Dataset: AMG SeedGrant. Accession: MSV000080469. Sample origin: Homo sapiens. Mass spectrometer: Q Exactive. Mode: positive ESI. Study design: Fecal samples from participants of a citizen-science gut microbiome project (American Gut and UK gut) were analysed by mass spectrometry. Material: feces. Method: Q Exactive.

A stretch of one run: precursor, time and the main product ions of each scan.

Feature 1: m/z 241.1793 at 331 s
- high (50-100%): 241.1794
- mid (10-50%): 81.0704 141.1273 181.1585
- low (0-10%): 93.0702 95.0859 107.0858 121.1013 123.1167 135.1169 163.1480 177.1635 199.1691 223.1691

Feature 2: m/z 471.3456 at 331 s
- high (50-100%): 201.1638 205.1586 407.3308 425.3419 453.3384
- mid (10-50%): 175.1480 177.1637 187.1476 189.1634 203.1790 207.1741 219.1742 435.3274 471.3525

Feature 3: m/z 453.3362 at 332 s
- high (50-100%): 189.1635 201.1635 205.1585 407.3306
- mid (10-50%): 159.1161 175.1481 177.1637 187.1481 191.1785 203.1795 219.1741 393.2278 425.3405 435.3263

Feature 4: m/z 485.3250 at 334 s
- high (50-100%): 205.1588 393.3148 439.3208 485.3264
- mid (10-50%): 173.1321 187.1476 189.1634 191.1429 201.1637 233.1531 247.1690 379.2985 421.3115 467.3186

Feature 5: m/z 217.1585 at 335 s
- high (50-100%): 217.1585
- mid (10-50%): 91.0546 93.0703 105.0701 117.0701 119.0857 129.0697 131.0855 133.1009 157.1010 199.1479
- low (0-10%): 81.0705 95.0858 143.0853

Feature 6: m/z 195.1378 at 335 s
- high (50-100%): 81.0341 121.0649 195.1376
- mid (10-50%): 79.0547 81.0704 83.0497 89.0602 93.0703 95.0859 107.0859 121.1013 131.0855 133.1013 159.1170

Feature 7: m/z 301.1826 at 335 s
- high (50-100%): 283.1723 301.1824
- mid (10-50%): 81.0705 93.0704 95.0860 121.1013 135.1166 137.0418 155.0888 169.1045 181.0679 199.0785 249.1848 265.1610

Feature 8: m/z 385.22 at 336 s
- high (50-100%): 147.1166 187.1479
- mid (10-50%): 105.0702 119.0858 131.0856 145.1010 205.1584 265.1795 367.2256
- low (0-10%): 85.0653 91.0548 133.1011 135.1165 325.2017

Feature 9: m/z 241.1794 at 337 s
- high (50-100%): 241.1793
- mid (10-50%): 81.0704 141.1272 181.1584
- low (0-10%): 93.0703 95.0859 121.1011 123.1169 135.1166 163.1479 177.1636 195.1738 199.1687 223.1692

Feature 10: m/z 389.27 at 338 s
- high (50-100%): 389.2686
- mid (10-50%): 97.0651 109.0651 335.2366 353.2467 371.2573
- low (0-10%): 123.0805 147.1165 177.1272 195.1382 307.2417 318.2505 325.2508 329.2092

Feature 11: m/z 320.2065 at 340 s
- high (50-100%): 123.1169 243.1587
- mid (10-50%): 81.0704 183.1379
- low (0-10%): 85.0653 95.0861 141.1272

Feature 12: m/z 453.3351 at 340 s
- high (50-100%): 407.3300 435.3248 453.3401
- mid (10-50%): 121.1015 177.1640 187.1480 189.1635 191.1793 201.1630 203.1794 205.1589 213.1633 215.1791 219.1742

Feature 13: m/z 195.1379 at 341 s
- high (50-100%): 109.1014 149.1324 167.1429
- mid (10-50%): 93.0703 95.0859 107.0859 111.0806 123.1169 125.0961 139.0752 151.1480 153.0907 195.1376
- low (0-10%): 135.1169

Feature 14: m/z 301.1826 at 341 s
- high (50-100%): 283.1722 301.1831
- mid (10-50%): 81.0705 95.0857 155.0887 169.1042 181.0682 199.0786 265.1618
- low (0-10%): 121.1014 135.1168 137.0420 155.0518 249.1840

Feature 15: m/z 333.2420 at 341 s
- high (50-100%): 99.0808 219.1377 333.2415
- mid (10-50%): 81.0340 81.0703 95.0859 109.1014 121.1014 135.1164 193.1224 269.1894 297.2209 297.2776 315.2310

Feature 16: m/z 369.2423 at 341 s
- high (50-100%): 323.2362 369.2420
- mid (10-50%): 145.1011 305.2256 351.2311
- low (0-10%): 95.0861 121.1017 147.0807 163.1119 173.0963 199.1480 243.1386 253.1961 333.2190

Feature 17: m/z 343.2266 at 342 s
- high (50-100%): 121.0649 269.1896
- mid (10-50%): 135.1167 147.0802 163.1479 173.0960 267.1737 297.2207 307.2051 325.2156 343.2262
- low (0-10%): 135.0805 161.0959 217.1586

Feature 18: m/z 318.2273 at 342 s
- high (50-100%): 163.1480
- mid (10-50%): 181.1584 241.1795
- low (0-10%): 81.0704 83.0860 85.0653 93.0703 95.0859 99.0808 107.0860 121.1014 123.1168 135.1164 139.1117

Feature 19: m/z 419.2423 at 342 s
- high (50-100%): 355.2260 373.2367 401.2314
- mid (10-50%): 309.2200 327.2315 383.2927 419.2404
- low (0-10%): 107.0858 109.1016 121.1012 337.2148 365.2842 383.2218 401.3062

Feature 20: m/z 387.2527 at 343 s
- high (50-100%): 147.1166 323.2362 369.2417
- mid (10-50%): 105.0700 165.1275 333.2188 351.2313 387.2531
- low (0-10%): 81.0708 83.0499 95.0863 107.0863 119.0858 145.1013

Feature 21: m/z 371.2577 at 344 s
- high (50-100%): 325.2520
- mid (10-50%): 215.1789 335.2372 353.2463 371.2578
- low (0-10%): 95.0859 107.0858 135.1166 213.1635 229.1587 231.1738 243.1751 261.1843 317.2525

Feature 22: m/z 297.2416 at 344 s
- high (50-100%): 133.0647
- mid (10-50%): 81.0705 95.0858 109.1013 121.0648 121.1014 163.1479 173.0961 279.2315
- low (0-10%): 107.0858 135.0803 147.0802 243.2108 261.2203

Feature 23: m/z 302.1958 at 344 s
- high (50-100%): 228.1227
- mid (10-50%): 154.0493 158.1173 274.2000
- low (0-10%): 100.0395 126.0550 130.9874 156.1021 164.1517 189.1637

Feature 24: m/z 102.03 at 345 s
- high (50-100%): 79.0184 88.0236
- low (0-10%): 97.0287

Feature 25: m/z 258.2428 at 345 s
- high (50-100%): 258.2425
- mid (10-50%): 118.0863
- low (0-10%): 86.0605 88.0761 129.9679 210.2211 212.2366 228.2319 240.2314

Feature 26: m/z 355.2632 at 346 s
- high (50-100%): 309.2570 355.2623
- mid (10-50%): 98.9845 145.1011 187.0363 337.2515
- low (0-10%): 89.0602 149.1323 161.1321 173.1322 215.1792 245.1534 319.2411 327.2327

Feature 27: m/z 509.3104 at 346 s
- high (50-100%): 152.0738
- mid (10-50%): 261.1305 323.0861 358.2392 491.2966
- low (0-10%): 135.0473 243.1200 266.2477 341.0956 363.3003 381.3110 427.2988 445.3097

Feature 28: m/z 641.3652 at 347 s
- high (50-100%): 641.3694
- mid (10-50%): 393.2083 455.1634
- low (0-10%): 131.0863 133.0864 155.1264 156.0212 246.1497 521.2626 567.2999 581.2926

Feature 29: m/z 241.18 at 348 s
- high (50-100%): 81.0703 125.0961 163.1479 181.1585 241.1782
- mid (10-50%): 83.0863 85.0656 95.0860 99.0811 107.0856 109.1019 121.1011 123.1169 141.1270

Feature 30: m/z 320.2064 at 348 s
- high (50-100%): 123.1169
- mid (10-50%): 81.0704 183.1378 243.1588

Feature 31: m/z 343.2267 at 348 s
- high (50-100%): 121.0649 269.1898 343.2261
- mid (10-50%): 135.1167 147.0799 163.1479 173.0958 223.1693 267.1740 297.2206 307.2049 325.2155
- low (0-10%): 135.0805 205.1583

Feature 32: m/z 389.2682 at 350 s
- high (50-100%): 325.2521 371.2576
- mid (10-50%): 147.1167 353.2470
- low (0-10%): 145.1011 161.1323 165.1272 213.1635 307.2415 335.2364 389.2683

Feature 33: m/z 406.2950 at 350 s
- high (50-100%): 371.2575
- mid (10-50%): 325.2520 353.2468 389.2679
- low (0-10%): 147.1166 149.1323 307.2417 329.1954 335.2362 406.2949

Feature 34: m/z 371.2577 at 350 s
- high (50-100%): 325.2521 371.2575
- mid (10-50%): 145.1010 147.1166 307.2414 335.2359 353.2469
- low (0-10%): 159.1167 161.1322 165.1272 199.1478 211.1477 213.1636 268.2630

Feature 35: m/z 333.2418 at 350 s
- high (50-100%): 99.0808 219.1377 333.2422
- mid (10-50%): 81.0340 109.1014 315.2311
- low (0-10%): 81.0704 87.0444 123.1165 135.1167 139.1115 191.1430 193.1222 217.1585

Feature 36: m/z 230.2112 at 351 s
- high (50-100%): 202.2163 230.2112
- mid (10-50%): 212.2007
- low (0-10%): 184.2057

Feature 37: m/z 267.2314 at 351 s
- high (50-100%): 81.0704 95.0859 109.1014 135.1167 149.1324 267.2314
- mid (10-50%): 83.0860 93.0703 107.0857 121.1012 123.1169 185.1534 231.2102 249.2208

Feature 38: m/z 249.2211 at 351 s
- high (50-100%): 95.0859 249.2209
- mid (10-50%): 81.0704 93.0703 107.0857 109.1014 121.1012 123.1169 135.1167 149.1324 231.2104
- low (0-10%): 83.0860 161.1324 175.1479

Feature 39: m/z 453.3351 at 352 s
- high (50-100%): 205.1585 407.3302 453.3367
- mid (10-50%): 177.1637 187.1479 189.1639 201.1634 435.3257
- low (0-10%): 95.0860 147.1168 173.1324 175.1480 247.1686 412.2536

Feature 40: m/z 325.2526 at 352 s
- high (50-100%): 325.2520
- mid (10-50%): 147.1167 307.2414
- low (0-10%): 81.0703 95.0859 107.0858 123.1168 145.1011 161.1322 165.1272 205.1585 213.1632 215.1785 265.1398

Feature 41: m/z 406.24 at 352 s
- high (50-100%): 371.2576
- mid (10-50%): 325.2521 353.2469 389.2681
- low (0-10%): 147.1167 149.1324 269.1743 329.1952 335.2362

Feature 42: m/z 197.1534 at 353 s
- high (50-100%): 81.0704 95.0859
- mid (10-50%): 83.0860 85.0289 93.0703 97.1015 105.0701 109.1015 119.0857 123.0805 133.1011 135.1168 137.1324 161.1323

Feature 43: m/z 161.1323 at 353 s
- high (50-100%): 161.1324
- mid (10-50%): 91.0547 105.0702 119.0857 133.1012
- low (0-10%): 79.0548 81.0704 93.0703 95.0860 107.0860 147.0380

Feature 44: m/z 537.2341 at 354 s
- high (50-100%): 357.2608 439.2660
- mid (10-50%): 537.2330
- low (0-10%): 457.2768

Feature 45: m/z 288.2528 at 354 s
- high (50-100%): 106.0865 288.2530
- mid (10-50%): 88.0761 227.2003
- low (0-10%): 87.0447 184.1692 270.2429

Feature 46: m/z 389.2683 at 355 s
- high (50-100%): 325.2522 371.2577
- mid (10-50%): 147.1166 335.2362 353.2472 389.2684
- low (0-10%): 145.1011 165.1271 211.1478 307.2413

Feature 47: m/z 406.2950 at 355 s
- high (50-100%): 149.1324 371.2576
- mid (10-50%): 107.0858 269.1743 325.2522 329.1951 353.2471 389.2681
- low (0-10%): 93.0702 121.1013 147.1165 209.1533 335.2361 406.2922

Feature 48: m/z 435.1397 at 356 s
- high (50-100%): 412.1234
- mid (10-50%): 98.9845 407.1182 430.1340
- low (0-10%): 369.0806 389.1079 394.1110

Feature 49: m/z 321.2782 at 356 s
- high (50-100%): 95.0859 321.2782
- mid (10-50%): 81.0704 87.0445 109.1014 113.0599 119.0857 121.1013 123.1168 133.1011 135.1168 149.1324 285.2571 303.2674

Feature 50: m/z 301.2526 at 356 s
- high (50-100%): 301.2516
- mid (10-50%): 81.0704 95.0859
- low (0-10%): 93.0702 107.0856 109.1014 121.1010 123.1167 131.0854 133.1010 137.1322 163.1479 255.2100 283.2372

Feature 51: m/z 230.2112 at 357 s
- high (50-100%): 202.2163 230.2112
- mid (10-50%): 212.2007
- low (0-10%): 184.2057

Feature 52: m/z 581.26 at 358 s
- high (50-100%): 401.2869 483.2924 581.2580
- mid (10-50%): 501.3029
- low (0-10%): 89.0600 133.0859

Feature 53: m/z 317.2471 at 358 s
- high (50-100%): 317.2469
- mid (10-50%): 97.0651 299.2359
- low (0-10%): 81.0340 81.0705 95.0858 109.0650 109.1015 113.0599 123.1168 147.1167 193.1221 243.2101 281.2245

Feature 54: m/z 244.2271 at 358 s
- high (50-100%): 202.2163 244.2268
- mid (10-50%): 184.2057 226.2161
- low (0-10%): 83.0860 87.0446 170.1900 184.1696 198.1852 216.1956

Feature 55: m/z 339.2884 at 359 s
- high (50-100%): 81.0704 95.0859 109.1014 321.2787
- mid (10-50%): 121.1011 123.1167 135.1169 137.1323 149.1323 151.1477 247.2419 265.2520 285.2574 303.2675

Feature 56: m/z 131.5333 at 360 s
- high (50-100%): 88.0047 97.0099
- mid (10-50%): 115.9643
- low (0-10%): 78.9996 86.0969 87.0045 106.0152 113.9639 116.9721

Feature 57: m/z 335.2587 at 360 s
- high (50-100%): 317.2470
- mid (10-50%): 289.2519 335.2578
- low (0-10%): 81.0704 85.0289 95.0859 109.1015 121.1011 123.1170 135.1165 147.1168 217.1948 233.2261 299.2364

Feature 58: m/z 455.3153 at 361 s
- high (50-100%): 177.1637 409.3091 455.3125
- mid (10-50%): 95.0860 109.1015 149.1324 173.1322 189.1636 191.1793 203.1793 219.1376 231.1378 233.1538 245.1534

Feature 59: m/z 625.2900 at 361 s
- high (50-100%): 445.3130 527.3184 625.2829
- mid (10-50%): 545.3293
- low (0-10%): 299.2581

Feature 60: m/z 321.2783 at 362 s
- high (50-100%): 95.0859 321.2780
- mid (10-50%): 81.0704 87.0446 109.1013 113.0599 119.0855 121.1012 123.1169 133.1012 135.1169 149.1325 285.2571 303.2676
